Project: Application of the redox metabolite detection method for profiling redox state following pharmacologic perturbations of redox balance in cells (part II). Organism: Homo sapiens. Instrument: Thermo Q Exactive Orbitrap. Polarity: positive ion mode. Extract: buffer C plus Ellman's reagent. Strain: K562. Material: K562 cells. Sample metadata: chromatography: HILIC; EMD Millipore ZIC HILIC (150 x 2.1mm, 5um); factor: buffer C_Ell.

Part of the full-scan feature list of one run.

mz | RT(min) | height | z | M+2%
491.981 | 4.00 | 3.6e5 | - | -
435.938 | 4.00 | 3.2e5 | - | -
172.060 | 4.00 | 1.6e5 | - | -
268.104 | 4.00 | 1.5e5 | - | -
83.775 | 4.00 | 1.3e5 | - | -
155.081 | 4.00 | 9.9e4 | - | -
254.102 | 4.00 | 8.5e4 | - | -
214.091 | 4.04 | 3.9e5 | - | -
257.113 | 4.04 | 2.6e5 | - | -
664.461 | 4.04 | 1.1e5 | - | -
251.077 | 4.07 | 8.7e5 | - | -
137.046 | 4.07 | 8.4e5 | - | -
436.932 | 4.07 | 2.8e5 | - | -
414.978 | 4.07 | 2.7e5 | - | -
90.546 | 4.07 | 1.9e5 | - | -
90.547 | 4.07 | 1.7e5 | - | -
445.035 | 4.07 | 1.6e5 | - | -
91.054 | 4.07 | 1.3e5 | - | -
172.097 | 4.07 | 6.6e4 | - | -
258.108 | 4.11 | 2.5e5 | - | -
334.942 | 4.11 | 1.0e5 | - | -
260.149 | 4.11 | 1.0e5 | - | -
112.050 | 4.14 | 2.9e5 | - | -
444.031 | 4.18 | 8.5e5 | - | -
158.117 | 4.18 | 3.0e5 | - | -
397.980 | 4.18 | 1.0e5 | - | -
536.165 | 4.21 | 1.5e5 | - | -
413.960 | 4.25 | 5.4e5 | - | -
180.065 | 4.25 | 2.5e5 | - | -
413.780 | 4.28 | 6.5e5 | - | -
414.058 | 4.28 | 5.3e5 | - | -
137.065 | 4.28 | 4.6e5 | - | -
420.318 | 4.28 | 1.7e5 | - | -
103.625 | 4.28 | 8.3e4 | - | -
336.022 | 4.32 | 1.0e6 | - | -
186.076 | 4.32 | 2.5e5 | - | -
143.081 | 4.32 | 1.9e5 | - | -
130.061 | 4.32 | 1.9e5 | - | -
298.114 | 4.35 | 2.2e5 | - | -
146.117 | 4.35 | 1.8e5 | - | -
